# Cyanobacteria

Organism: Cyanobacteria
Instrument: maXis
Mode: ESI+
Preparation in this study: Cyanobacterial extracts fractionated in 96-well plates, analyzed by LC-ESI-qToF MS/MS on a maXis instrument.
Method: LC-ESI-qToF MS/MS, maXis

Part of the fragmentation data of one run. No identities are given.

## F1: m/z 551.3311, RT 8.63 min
strong (>30%): 551.334
medium (5-30%): 548.374 549.355 435.304 251.097 177.053 483.018 515.361 129.066 175.117 234.818 502.211 316.096 547.331 264.910 429.250 500.758 343.012

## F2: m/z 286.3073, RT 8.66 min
strong (>30%): 286.311
medium (5-30%): 284.296 220.929 240.112 177.122 206.113 110.099 217.030
weak (<5%): 159.047 204.166 265.899 242.199 242.043 256.181 269.188 284.180 244.144 268.186

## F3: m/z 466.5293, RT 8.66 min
strong (>30%): 466.536
medium (5-30%): 241.004 281.162 135.114 329.679 122.081 464.520 418.160 184.071 367.289 137.025 345.246 173.069 344.167 187.107 283.225 415.263 137.090

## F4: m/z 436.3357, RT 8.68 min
strong (>30%): 436.340
medium (5-30%): 214.181 270.242 271.244 434.323
weak (<5%): 242.212 367.276 386.225 406.436 212.149 319.680 255.067 96.082 117.071 155.031 230.794 253.265 158.962

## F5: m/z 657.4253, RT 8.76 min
strong (>30%): 657.432
medium (5-30%): 655.284 655.452 173.131 458.320 654.404 281.195 399.265 561.384 480.758 565.282 363.125 520.801 637.538 654.443 328.061 459.207 385.158

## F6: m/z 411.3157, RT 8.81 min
strong (>30%): 411.317
medium (5-30%): 191.107 173.096 393.318 301.209
weak (<5%): 175.109 394.316 323.239 409.272 313.202 192.107 270.248 395.310 295.199 213.129 214.188 267.183 187.109

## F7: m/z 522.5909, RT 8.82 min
strong (>30%): 522.594
medium (5-30%): 137.134 286.692 139.069 302.294 363.124 178.082 229.116 198.224 207.115 214.073 276.963 519.380 109.104 189.136 214.207 241.069 483.277

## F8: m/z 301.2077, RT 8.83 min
strong (>30%): 258.248 257.249
medium (5-30%): 278.181 240.237 269.175 276.262 279.173 239.237 134.977 228.150 164.145 257.716 267.174 294.796 158.067 259.255 271.173 275.259

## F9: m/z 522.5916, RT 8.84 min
strong (>30%): 522.595
weak (<5%): 479.324 456.341 95.084 284.287 295.159 509.508 147.067 263.144 405.365 519.168 243.106 406.821 109.070 375.119 506.785 343.134 439.204

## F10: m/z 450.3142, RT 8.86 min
strong (>30%): 450.319
medium (5-30%): 390.297
weak (<5%): 391.298 368.309 202.112 338.980 432.309 407.252 134.107 247.170 313.199 388.764 447.237 427.710 308.299 405.205 434.371 331.224

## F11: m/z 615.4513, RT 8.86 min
strong (>30%): 615.459
medium (5-30%): 448.245 613.392 263.109 479.028 315.208 366.701 431.815 592.820 180.109 189.158 495.543 367.155 345.208 358.085 567.299 237.139 257.221

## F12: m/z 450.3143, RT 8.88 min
strong (>30%): 450.318
medium (5-30%): 390.296 391.303
weak (<5%): 368.313 447.344 432.204 448.336 227.120 308.285 393.859 163.144 385.225 394.203 431.335 151.077 299.693 337.761 412.174

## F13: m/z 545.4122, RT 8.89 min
strong (>30%): 545.418
medium (5-30%): 290.210 168.072 281.192 441.242 265.069 395.338 245.087 469.552 359.081 428.838 222.144 261.207 173.063 207.177 214.069 504.207 212.004

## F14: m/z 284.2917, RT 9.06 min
strong (>30%): 284.294
medium (5-30%): 98.964 234.821 148.936 105.091 114.090 192.976 240.920 109.103 282.224 278.116 250.211 128.001
weak (<5%): 197.031 186.180 247.242 243.911

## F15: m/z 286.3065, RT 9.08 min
strong (>30%): 286.310 284.293
medium (5-30%): 220.941 272.705
weak (<5%): 212.967 263.168 261.142 245.186 252.154 213.958 225.930 253.195 97.996 283.697 66.047 248.109 169.189 92.117

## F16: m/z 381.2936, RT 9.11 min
strong (>30%): 381.297
medium (5-30%): 379.340 109.102 379.282 145.944
weak (<5%): 267.179 378.781 335.931 168.093 243.940 356.110 58.053 160.004 309.264 332.220 348.675 223.112 239.242

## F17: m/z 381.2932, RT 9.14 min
strong (>30%): 381.296
medium (5-30%): 109.100 351.200 378.300 196.984 199.073 330.188 119.082 283.204 327.308 123.059 343.104 363.325 133.099 313.204 327.808 356.261 269.180

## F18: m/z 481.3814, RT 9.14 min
strong (>30%): 481.386
medium (5-30%): 479.405 136.086 479.354 478.431
weak (<5%): 359.253 89.067 158.069 407.313 255.195 270.138 341.238 175.038 461.312 342.161 348.007 176.106 351.304

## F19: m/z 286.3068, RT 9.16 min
strong (>30%): 286.310 284.295
medium (5-30%): 135.124 282.178 225.225 254.150 190.046 271.246 273.835 149.876 156.891 102.103 102.088 214.210 190.821 214.053 220.940

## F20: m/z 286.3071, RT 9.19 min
strong (>30%): 284.297
medium (5-30%): 162.853 144.140 100.074 220.176 240.162 220.942 120.058 222.071 275.178 247.168 117.143 142.171 235.154 268.298 229.123

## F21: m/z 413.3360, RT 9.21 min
strong (>30%): 173.095 191.108 411.328 395.330 213.123 241.164 175.115
medium (5-30%): 187.111 287.199 301.229 388.707 174.105 347.273 239.246 132.098 182.874 219.217 218.118

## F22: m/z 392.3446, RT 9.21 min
strong (>30%): 149.024 307.822 377.289 376.328 287.101 369.234 353.211 359.308 301.226 142.967 313.205 345.236 227.144 375.308 200.027 236.144 366.280 191.137

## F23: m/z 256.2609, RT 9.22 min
strong (>30%): 256.264
weak (<5%): 222.053 45.980 177.128 133.967 239.251 188.975 99.055 97.108 188.035 140.146 125.923 197.849 253.811 84.955 112.118 208.869 253.044

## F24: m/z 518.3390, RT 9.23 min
strong (>30%): 250.071 201.076 285.105 251.022 203.107 481.311 218.058 351.149 516.503 281.276 206.034 221.119 270.317 514.396 200.112 298.060 461.315 486.337

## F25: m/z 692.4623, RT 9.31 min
strong (>30%): 692.469
medium (5-30%): 690.427
weak (<5%): 381.306 186.136 267.159 525.294 380.314 526.367 397.323 689.283 223.144 253.034 690.342 107.088 326.186 226.952 337.183 443.360

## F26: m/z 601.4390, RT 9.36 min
strong (>30%): 601.444
medium (5-30%): 424.911 418.753 391.284 466.852 246.132 351.215 598.420 406.287 90.976 290.075 325.234 585.452 343.945 583.561 195.104 445.231 173.055

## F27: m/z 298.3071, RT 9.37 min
strong (>30%): 256.263 298.310
medium (5-30%): 257.265 290.180 218.180 102.093 259.276 256.181 267.094 218.907 258.262 46.937 222.197 252.885 256.889 256.911

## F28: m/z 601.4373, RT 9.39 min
strong (>30%): 601.443
weak (<5%): 599.473 558.554 476.687 598.494 599.394 599.368 294.140 194.939 557.468 270.246 549.489 135.054 272.128 526.856 598.421 454.269 425.303

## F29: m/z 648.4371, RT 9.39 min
strong (>30%): 648.442
medium (5-30%): 645.463 646.463 646.482
weak (<5%): 226.951 343.293 315.236 605.046 645.352 409.242 471.768 363.283 580.791 588.206 442.891 582.956 109.103 282.157

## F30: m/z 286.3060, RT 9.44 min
strong (>30%): 286.309
medium (5-30%): 284.295 284.324 265.169 222.010 220.948 243.880 257.167
weak (<5%): 135.116 194.942 196.895 267.700 186.093 267.059 143.090 142.047 219.205 268.298
